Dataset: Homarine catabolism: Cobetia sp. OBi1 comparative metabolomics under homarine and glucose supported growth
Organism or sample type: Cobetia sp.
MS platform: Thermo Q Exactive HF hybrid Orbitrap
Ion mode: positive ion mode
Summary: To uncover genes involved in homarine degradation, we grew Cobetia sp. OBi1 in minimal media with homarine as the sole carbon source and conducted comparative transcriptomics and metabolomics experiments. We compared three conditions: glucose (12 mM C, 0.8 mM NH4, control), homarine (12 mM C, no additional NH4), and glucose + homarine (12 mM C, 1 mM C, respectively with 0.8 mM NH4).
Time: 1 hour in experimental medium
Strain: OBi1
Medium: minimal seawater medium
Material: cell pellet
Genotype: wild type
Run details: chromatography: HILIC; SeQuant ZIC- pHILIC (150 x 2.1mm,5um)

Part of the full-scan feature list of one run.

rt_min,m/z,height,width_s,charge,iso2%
5.93,144.066,2.5e4,64,-,-
5.93,170.118,2.4e4,112,-,-
5.93,124.076,1.6e4,89,-,-
5.93,123.080,1.6e4,5,-,-
5.93,709.514,1.5e4,49,-,-
5.93,436.342,1.3e4,15,-,-
5.93,443.031,1.1e4,26,-,-
5.93,85.040,1.1e4,49,-,-
5.93,388.212,1.0e4,71,-,-
5.93,520.355,9.5e3,20,-,-
5.93,306.181,8.8e3,36,-,-
5.93,139.095,8.8e3,63,-,-
5.95,289.041,3.5e4,39,-,-
5.95,475.297,1.0e4,23,-,-
5.95,126.128,1.0e4,23,-,-
5.95,137.096,8.4e3,17,-,-
5.96,536.165,9.9e3,17,-,-
5.96,228.232,9.7e3,16,-,-
5.96,182.118,7.7e3,15,-,-
5.98,195.027,5.9e4,28,-,-
5.98,250.051,4.7e4,52,-,-
5.98,359.966,1.3e4,63,-,-
5.98,168.123,1.1e4,66,-,-
5.98,332.186,1.1e4,69,-,-
5.98,316.284,1.0e4,53,-,-
5.98,384.358,1.0e4,32,-,-
5.98,236.916,1.0e4,63,-,-
5.98,180.102,9.7e3,53,-,-
5.98,123.100,9.3e3,38,-,-
5.98,312.229,8.9e3,23,-,-
5.98,452.395,8.1e3,9,-,-
5.99,127.061,2.0e4,20,-,-
5.99,123.081,1.8e4,14,-,-
5.99,305.015,1.4e4,12,-,-
5.99,126.091,1.3e4,76,-,-
5.99,114.105,1.1e4,79,-,-
5.99,107.045,9.4e3,48,-,-
5.99,128.143,8.9e3,18,-,-
5.99,100.051,8.8e3,25,-,-
5.99,526.431,7.7e3,12,-,-
6.01,315.158,7.6e3,10,-,-
6.03,297.192,8.4e3,16,-,-
6.04,110.035,2.7e4,17,-,-
6.04,128.046,1.4e4,18,-,-
6.04,245.095,8.4e3,17,-,-
6.06,473.265,7.8e3,14,-,-
6.11,183.074,1.7e4,35,-,-
6.11,318.191,9.3e3,52,-,-
6.13,117.102,1.0e4,81,-,-
6.13,186.185,9.1e3,13,-,-
6.13,153.102,7.9e3,24,-,-
6.13,139.087,7.8e3,38,-,-
6.16,82.066,9.8e3,26,-,-
6.16,218.211,8.9e3,48,-,-
6.16,140.986,8.4e3,55,-,-
6.16,302.196,8.3e3,20,-,-
6.18,204.044,7.1e4,55,-,-
6.18,126.078,1.0e4,16,-,-
6.20,199.180,3.6e4,42,-,-
6.20,90.055,1.2e4,64,-,-
6.20,310.044,1.1e4,57,-,-
6.20,384.403,8.7e3,53,-,-
6.20,240.232,8.2e3,18,-,-
6.22,124.087,7.4e4,159,-,-
6.22,122.060,8.0e3,20,-,-
6.23,342.107,1.6e4,65,-,-
6.23,318.028,9.4e3,41,-,-
6.23,186.222,8.6e3,17,-,-
6.25,202.180,1.9e4,81,-,-
6.25,447.347,1.3e4,70,-,-
6.25,166.097,1.3e4,63,-,-
6.25,371.327,8.5e3,21,-,-
6.25,186.952,7.9e3,25,-,-
6.27,93.022,1.4e4,66,-,-
6.27,107.071,1.0e4,41,-,-
6.28,123.081,1.8e4,15,-,-
6.30,207.124,1.5e4,57,-,-
6.30,113.060,8.5e3,47,-,-
6.30,183.102,7.7e3,20,-,-
6.33,164.136,8.3e3,17,-,-
6.35,168.077,9.2e3,28,-,-
6.35,362.217,8.2e3,24,-,-
6.37,474.894,8.8e3,39,-,-
6.41,159.028,7.4e4,26,-,-
6.42,138.043,1.8e4,24,-,-
6.42,175.002,1.4e4,29,-,-
6.42,123.081,1.4e4,7,-,-
6.42,210.135,9.1e3,20,-,-
6.42,198.099,8.8e3,19,-,-
6.42,526.431,8.2e3,6,-,-
6.44,98.060,1.1e4,82,-,-
6.46,256.166,1.6e4,133,-,-
6.46,224.114,1.0e4,26,-,-
6.47,138.049,6.7e4,26,-,-
6.47,185.128,8.1e3,26,-,-
6.49,169.074,1.2e4,43,-,-
6.51,183.107,1.0e4,17,-,-
6.53,102.055,3.8e4,62,-,-
6.53,143.084,1.9e4,17,-,-
6.53,240.109,1.8e4,26,-,-
6.53,260.150,1.1e4,54,-,-
6.53,130.123,8.3e3,4,-,-
6.53,165.113,8.2e3,41,-,-
6.53,172.097,8.1e3,40,-,-
6.54,247.166,1.9e4,87,-,-
6.54,123.080,1.3e4,13,-,-
6.54,132.965,1.1e4,31,-,-
6.54,364.136,9.7e3,12,-,-
6.54,302.196,8.1e3,7,-,-
6.54,371.327,7.9e3,11,-,-
6.58,133.063,2.2e4,74,-,-
6.58,384.358,1.2e4,22,-,-
6.58,231.251,1.0e4,65,-,-
6.58,229.199,9.3e3,64,-,-
6.58,100.051,7.9e3,34,-,-
6.59,115.095,1.4e4,55,-,-
6.59,188.128,9.8e3,67,-,-
6.59,135.102,9.4e3,62,-,-
6.59,129.139,8.0e3,12,-,-
6.59,164.136,7.6e3,17,-,-
6.61,107.967,1.5e4,67,-,-
6.61,382.082,1.3e4,23,-,-
6.61,90.111,9.4e3,43,-,-
6.61,526.431,8.5e3,12,-,-
6.61,150.091,8.4e3,13,-,-
6.63,180.982,9.2e3,43,-,-
6.65,117.066,9.7e3,62,-,-
6.65,428.275,8.5e3,26,-,-
6.65,120.066,8.2e3,27,-,-
6.65,154.123,8.1e3,12,-,-
6.65,721.506,8.0e3,5,-,-
6.65,202.144,8.0e3,50,-,-
6.66,181.014,1.6e4,43,-,-
6.66,536.165,9.6e3,38,-,-
6.66,211.108,9.5e3,46,-,-
6.68,261.121,3.3e4,94,-,-
6.68,123.081,1.4e4,13,-,-
6.68,114.055,1.3e4,46,-,-
6.68,266.054,1.1e4,22,-,-
6.68,82.066,1.0e4,39,-,-
6.68,172.152,1.0e4,54,-,-
6.73,250.080,7.1e4,21,1,-
6.73,286.151,5.1e4,22,-,-
6.73,115.042,3.0e4,20,-,-
6.73,144.102,2.8e4,25,-,-
6.73,113.048,2.7e4,23,-,-
6.73,218.154,7.7e3,5,-,-
6.75,164.007,2.3e4,93,-,-
6.75,94.040,1.5e4,27,-,-
6.75,202.217,1.4e4,60,-,-
6.76,147.080,1.3e4,86,-,-
6.78,172.977,2.1e4,43,-,-
6.83,178.073,1.4e4,27,-,-
6.85,181.997,7.7e3,17,-,-
6.87,123.080,1.2e4,9,-,-
6.87,128.143,9.2e3,13,-,-
6.90,152.071,1.6e4,62,-,-
6.90,107.045,9.0e3,11,-,-
6.92,134.035,1.4e4,16,-,-
6.92,243.207,1.1e4,79,-,-
6.92,98.091,8.7e3,14,-,-
6.94,76.076,5.0e4,22,-,-
6.94,339.141,1.9e4,11,-,-
6.94,126.066,1.6e4,88,-,-
6.94,194.022,1.6e4,23,-,-
6.94,171.138,1.1e4,75,-,-
6.94,244.118,1.1e4,33,-,-
6.94,478.864,9.3e3,13,-,-
6.94,168.077,8.2e3,10,-,-
6.94,245.095,8.1e3,16,-,-
6.95,107.072,7.6e4,23,-,-
6.95,335.978,1.8e4,73,-,-
6.95,188.958,1.6e4,87,-,-
6.95,294.952,1.3e4,76,-,-
6.95,400.039,1.2e4,23,-,-
6.95,126.128,1.0e4,38,-,-
6.95,474.893,8.4e3,15,-,-
6.97,104.053,6.1e4,24,-,-
6.97,403.058,1.2e4,23,-,-
6.99,123.080,1.8e4,9,-,-
6.99,135.028,1.0e4,20,-,-
6.99,64.030,8.8e3,8,-,-
6.99,403.121,8.0e3,8,-,-
7.00,152.054,4.4e4,20,-,-
7.00,157.170,1.1e4,81,-,-
7.00,85.040,8.7e3,6,-,-
7.00,108.058,8.2e3,27,-,-
7.02,294.118,3.9e4,51,-,-
7.02,276.108,3.1e4,38,-,-
7.02,90.046,1.4e4,24,-,-
7.02,142.086,1.2e4,67,-,-
7.02,339.176,9.7e3,16,-,-
7.02,151.058,9.6e3,12,-,-
7.02,142.097,9.4e3,61,-,-
7.04,225.207,7.8e4,104,-,-
7.04,216.098,6.1e4,17,-,-
7.04,316.100,3.7e4,30,-,-
7.04,130.967,2.2e4,73,-,-
7.04,134.033,2.0e4,25,-,-
7.04,150.112,1.3e4,56,-,-
7.04,482.405,1.2e4,73,-,-
7.04,216.066,1.1e4,38,-,-
7.04,236.916,9.7e3,5,-,-
7.04,231.055,9.7e3,18,-,-
7.04,136.112,8.7e3,27,-,-
7.05,175.102,4.8e4,21,-,-
7.05,232.092,2.9e4,10,-,-
7.05,333.079,1.4e4,27,-,-
7.05,115.050,1.2e4,9,-,-
7.05,210.079,1.1e4,32,-,-
7.05,260.150,1.1e4,12,-,-
7.05,157.061,7.8e3,12,-,-
7.07,114.111,7.9e4,217,-,-
7.07,106.075,1.1e4,18,-,-
7.07,78.956,9.8e3,60,-,-
7.09,162.106,1.7e4,18,-,-
7.09,158.081,1.1e4,49,-,-
7.09,204.117,1.0e4,17,-,-
7.09,156.077,9.8e3,9,-,-
7.10,133.105,7.0e4,50,-,-
7.10,100.087,2.0e4,56,-,-
7.10,155.004,1.6e4,19,-,-
7.10,220.112,1.2e4,16,-,-
7.10,99.025,9.3e3,15,-,-
7.12,107.090,1.4e4,15,-,-
7.12,180.057,1.3e4,15,-,-
7.12,173.128,1.2e4,75,-,-
7.12,328.136,9.5e3,11,-,-
7.14,99.038,2.8e4,18,-,-
7.14,62.982,2.5e4,36,-,-
7.14,227.023,1.3e4,24,-,-
7.15,110.035,7.4e4,17,-,-
7.15,281.086,6.5e4,17,-,-
7.15,60.058,4.2e4,11,-,-
7.15,91.051,2.4e4,165,-,-
7.15,445.165,1.4e4,32,-,-
7.15,164.057,1.3e4,18,-,-
7.15,150.091,9.0e3,16,-,-
7.15,183.149,8.9e3,67,-,-
7.17,242.077,1.6e4,11,-,-
7.17,154.077,1.3e4,31,-,-
7.17,187.144,1.2e4,32,-,-
7.17,181.097,1.2e4,22,-,-
7.17,176.066,1.1e4,38,-,-
7.17,134.096,1.1e4,12,-,-
7.17,140.986,1.1e4,9,-,-
7.17,168.123,1.1e4,10,-,-
7.17,429.016,1.0e4,6,-,-
7.18,193.095,2.2e4,50,-,-
7.18,128.954,2.1e4,67,-,-
7.18,166.059,1.7e4,42,-,-
7.18,104.968,1.7e4,12,-,-
7.18,63.064,1.5e4,43,-,-
7.18,176.092,1.5e4,27,-,-
7.18,98.091,1.3e4,11,-,-
7.18,332.186,1.2e4,8,-,-
7.20,126.104,2.2e4,3,-,-
7.20,87.100,2.1e4,26,-,-
7.20,400.887,2.0e4,65,-,-
7.20,251.223,1.4e4,31,-,-
7.20,172.152,1.2e4,22,-,-
7.20,114.128,1.1e4,26,-,-
7.20,258.279,1.0e4,7,-,-
7.22,119.082,7.0e4,4,-,-
7.22,141.139,3.5e4,103,-,-
7.22,125.082,3.3e4,35,-,-
7.22,128.046,2.7e4,15,-,-
7.22,115.087,2.7e4,6,-,-
7.22,128.071,1.9e4,55,-,-
7.22,185.128,1.5e4,23,-,-
7.22,92.071,1.4e4,94,-,-
7.22,552.871,1.3e4,32,-,-
7.22,189.020,1.3e4,80,-,-
7.22,115.050,1.3e4,10,-,-
7.22,132.965,1.3e4,34,-,-
7.22,241.059,1.2e4,86,-,-
7.22,141.983,9.0e3,7,-,-
7.23,97.065,1.9e4,186,-,-
7.23,236.073,1.8e4,65,-,-
7.23,163.076,1.7e4,8,-,-
7.23,69.071,1.6e4,18,-,-
7.23,106.065,1.6e4,27,-,-
7.23,114.066,1.4e4,36,-,-
7.25,329.280,2.7e4,82,-,-
7.25,127.087,2.5e4,94,-,-
7.25,211.069,2.2e4,12,-,-
7.25,432.238,1.8e4,54,-,-
7.25,423.183,1.7e4,37,-,-
7.25,415.211,1.6e4,18,-,-
7.25,194.997,1.3e4,51,-,-
7.25,493.327,1.3e4,10,-,-
7.25,438.379,1.2e4,27,-,-
7.28,163.001,5.5e4,16,-,-
7.28,181.139,3.1e4,9,-,-
7.28,180.882,1.8e4,13,-,-
7.28,154.097,1.8e4,18,-,-
7.28,209.013,1.5e4,33,-,-
7.28,244.118,1.3e4,9,-,-
7.28,229.199,1.1e4,6,-,-
7.28,489.045,8.3e3,8,-,-
7.29,145.994,7.6e4,16,-,-
7.29,207.018,3.7e4,178,-,-
7.29,312.040,2.9e4,158,-,-
7.29,181.193,2.0e4,10,-,-
7.29,233.113,2.0e4,66,-,-
7.29,171.186,1.3e4,42,-,-
7.31,193.002,4.0e4,34,-,-
7.31,147.984,3.5e4,107,-,-
7.31,104.969,3.1e4,15,-,-
7.31,198.124,1.8e4,36,-,-
7.31,101.108,1.7e4,36,-,-
7.31,798.131,1.6e4,16,-,-
7.31,127.061,1.5e4,21,-,-
7.31,145.097,1.4e4,38,-,-
7.31,140.056,1.3e4,50,-,-
7.31,262.237,1.3e4,15,-,-
7.31,136.075,1.2e4,9,-,-
7.33,189.087,7.6e4,18,-,-
7.33,180.380,5.0e4,16,-,-
7.33,111.067,4.7e4,96,-,-
7.33,181.646,4.5e4,8,-,-
7.33,62.073,3.9e4,7,-,-
7.33,354.051,3.9e4,36,-,-
7.33,143.979,2.5e4,18,-,-
7.33,135.011,2.4e4,23,-,-
7.33,136.018,1.9e4,18,-,-
7.33,396.395,1.8e4,53,-,-
7.33,124.459,1.8e4,14,-,-
7.33,285.200,1.6e4,37,-,-
7.33,213.093,1.4e4,14,-,-
7.33,318.300,1.3e4,48,-,-
7.33,129.139,1.3e4,13,-,-
7.34,165.988,8.6e4,16,-,-
7.34,172.116,8.1e4,148,-,-
7.34,228.196,7.7e4,203,-,-
7.34,239.064,7.6e4,15,-,-
7.34,141.963,7.0e4,18,-,-
7.34,122.096,6.5e4,10,-,-
7.34,136.994,5.1e4,16,-,-
7.34,149.953,4.4e4,15,-,-
7.34,147.974,3.6e4,19,-,-
7.34,178.986,2.8e4,122,-,-
7.34,167.922,2.8e4,17,-,-
7.34,133.063,2.6e4,16,-,-
7.34,234.145,2.2e4,9,-,-
7.34,156.102,2.1e4,25,-,-
7.34,399.109,2.1e4,26,-,-
7.34,382.130,1.9e4,30,-,-
7.34,154.134,1.8e4,30,-,-
7.34,112.112,1.7e4,116,-,-
7.34,94.053,1.7e4,18,-,-
7.34,67.042,1.7e4,22,-,-
7.34,105.954,1.6e4,103,-,-
7.34,134.096,1.5e4,7,-,-
7.34,145.979,1.5e4,88,-,-
7.34,132.121,1.4e4,91,-,-
7.34,108.058,1.3e4,11,-,-
7.36,124.897,4.8e4,15,-,-
7.36,150.964,3.8e4,15,-,-
7.36,215.139,2.3e4,22,-,-
7.36,106.948,2.3e4,14,-,-
7.36,337.982,1.9e4,5,-,-
7.36,140.143,1.5e4,25,-,-
7.36,100.051,1.5e4,19,-,-
7.36,137.107,1.2e4,112,-,-
7.37,105.074,7.7e4,147,-,-
7.37,126.895,6.2e4,26,-,-
7.37,130.050,4.7e4,24,-,-
7.37,108.927,3.8e4,14,-,-
7.37,96.056,3.0e4,10,-,-
7.37,178.123,2.9e4,96,-,-
7.37,165.924,2.6e4,18,-,-
7.37,247.166,2.0e4,19,-,-
7.37,357.099,1.8e4,13,-,-
7.39,105.045,3.2e4,192,-,-
7.39,90.916,1.9e4,22,-,-
7.39,123.998,1.5e4,11,-,-
7.39,212.212,1.4e4,8,-,-
7.39,332.185,1.0e4,45,-,-
7.40,123.742,3.3e4,19,-,-
7.40,124.460,2.8e4,15,-,-
7.40,63.081,1.8e4,13,-,-
7.40,142.869,1.8e4,18,-,-
7.40,154.086,1.7e4,32,-,-
7.42,60.058,5.4e4,13,-,-
7.42,144.066,1.7e4,6,-,-
7.42,166.050,1.5e4,46,-,-
7.42,129.066,1.4e4,46,-,-
7.44,159.092,3.3e4,23,-,-
7.44,147.076,2.5e4,21,-,-
7.44,227.018,2.1e4,20,-,-
7.44,226.107,1.6e4,10,-,-
7.44,108.069,1.3e4,47,-,-
7.44,173.047,1.1e4,39,-,-
7.44,65.020,8.6e3,10,-,-
7.45,125.107,6.4e4,23,-,-
7.45,106.053,4.6e4,17,-,-
7.45,176.139,3.5e4,28,-,-
7.45,244.118,1.8e4,39,-,-
7.47,93.045,2.2e4,66,-,-
